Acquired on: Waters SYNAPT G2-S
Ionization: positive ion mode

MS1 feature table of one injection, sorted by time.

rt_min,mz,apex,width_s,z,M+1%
14.11,810.7466,4.7e3,51,-,-
14.11,764.4096,4.5e3,35,-,-
14.18,799.2868,5.2e3,35,1,81
14.18,760.2243,5.0e3,38,-,-
14.26,765.1277,5.5e3,21,-,-
14.26,848.4097,4.0e3,42,-,-
14.32,814.1391,5.4e3,17,3,199
14.32,848.4347,4.4e3,26,-,-
14.32,848.6461,4.1e3,47,-,-
14.32,827.4025,3.1e3,52,-,-
14.32,686.1995,2.7e3,33,-,-
14.38,814.5462,5.1e3,30,-,-
14.38,763.6379,4.9e3,26,-,-
14.38,833.6461,4.6e3,38,-,-
14.38,763.4928,4.4e3,38,-,-
14.38,815.9440,4.2e3,47,-,-
14.46,845.4336,2.9e3,60,-,-
14.53,325.1597,4.8e3,17,-,-
14.53,651.1131,4.6e3,47,-,-
14.53,845.4027,2.9e3,25,-,-
14.61,820.3044,6.8e3,21,-,-
14.61,820.5543,5.2e3,26,-,-
14.61,842.9282,3.7e3,42,-,-
14.61,843.6447,3.6e3,38,-,-
14.67,763.3781,5.8e3,46,-,-
14.67,827.7919,4.1e3,26,2,85
14.67,807.5542,3.8e3,42,-,-
14.67,699.6265,3.6e3,26,-,-
14.67,849.3847,3.5e3,37,-,-
14.67,770.3895,3.3e3,51,-,-
14.75,825.4283,4.7e3,35,-,-
14.75,765.1347,3.7e3,30,-,-
14.75,762.3734,3.6e3,46,-,-
14.75,827.0549,3.5e3,21,-,-
14.75,843.8265,3.3e3,25,-,-
14.82,748.0436,5.8e3,25,3,89
14.82,832.4195,3.8e3,30,-,-
14.82,763.6540,3.6e3,21,-,-
14.82,763.1747,3.4e3,38,-,-
14.82,809.7843,3.3e3,34,-,-
14.82,842.1468,3.0e3,38,-,-
14.82,766.6852,3.0e3,38,-,-
14.82,831.4202,2.8e3,42,-,-
14.88,749.8794,6.2e3,21,-,-
14.88,701.5875,6.1e3,17,-,-
14.88,816.4074,5.9e3,26,1,83
14.88,827.3223,5.7e3,35,-,-
14.88,818.1418,5.6e3,38,-,-
14.88,818.0556,5.0e3,35,-,-
14.88,827.1429,4.2e3,26,-,-
14.88,764.5218,3.9e3,35,-,-
14.88,759.5571,3.6e3,25,-,-
14.88,781.4130,3.3e3,35,-,-
14.88,773.0946,3.1e3,30,-,-
14.88,828.9196,2.7e3,38,-,-
14.88,763.5306,2.5e3,33,-,-
14.96,817.7776,6.6e3,35,-,-
14.96,764.9478,6.5e3,56,-,-
14.96,764.7995,6.5e3,21,-,-
14.96,817.5901,6.4e3,21,-,-
14.96,701.3546,6.1e3,17,-,-
14.96,749.4634,5.8e3,25,-,-
14.96,828.5954,5.6e3,35,-,-
14.96,817.5033,5.3e3,21,-,-
14.96,772.9441,4.8e3,26,-,-
14.96,750.0443,4.5e3,17,-,-
14.96,309.1649,4.4e3,26,-,-
14.96,760.3813,4.1e3,21,-,-
14.96,849.2379,3.8e3,30,-,-
15.02,158.0928,5.0e3,33,-,-
15.02,819.4106,3.6e3,17,-,-
15.02,827.5158,2.8e3,21,-,-
15.11,764.6522,4.5e3,33,-,-
15.17,829.4151,6.0e3,35,-,-
15.17,616.2994,2.9e3,16,-,-
15.17,701.4161,2.4e3,12,3,165
15.25,828.2472,5.7e3,26,-,-
15.25,442.1300,3.6e3,24,-,-
15.25,616.1741,3.3e3,38,-,-
15.25,710.3528,2.2e3,17,-,-
15.25,381.0791,2.0e3,24,-,-
15.31,709.9292,6.2e3,17,-,-
15.31,710.0727,6.0e3,17,-,-
15.31,710.2142,4.1e3,17,-,-
15.31,205.1548,3.2e3,38,-,-
15.31,451.7365,2.7e3,21,-,-
15.31,300.1910,2.1e3,21,-,-
15.31,296.1704,1.3e3,24,-,-
15.31,130.0869,1.1e3,21,-,-
15.37,299.1901,2.3e3,33,-,-
15.37,606.3034,1.9e3,12,-,-
15.37,193.1320,1.7e3,36,-,-
15.37,798.5330,1.6e3,17,-,-
15.37,358.3062,1.3e3,24,-,-
15.37,241.2346,1.1e3,46,-,-
15.37,844.5281,8.4e2,25,-,-
15.45,162.1128,3.7e3,63,-,-
15.45,240.1176,1.9e3,24,-,-
15.45,385.2547,1.1e3,25,-,-
15.45,648.2689,1.1e3,25,-,-
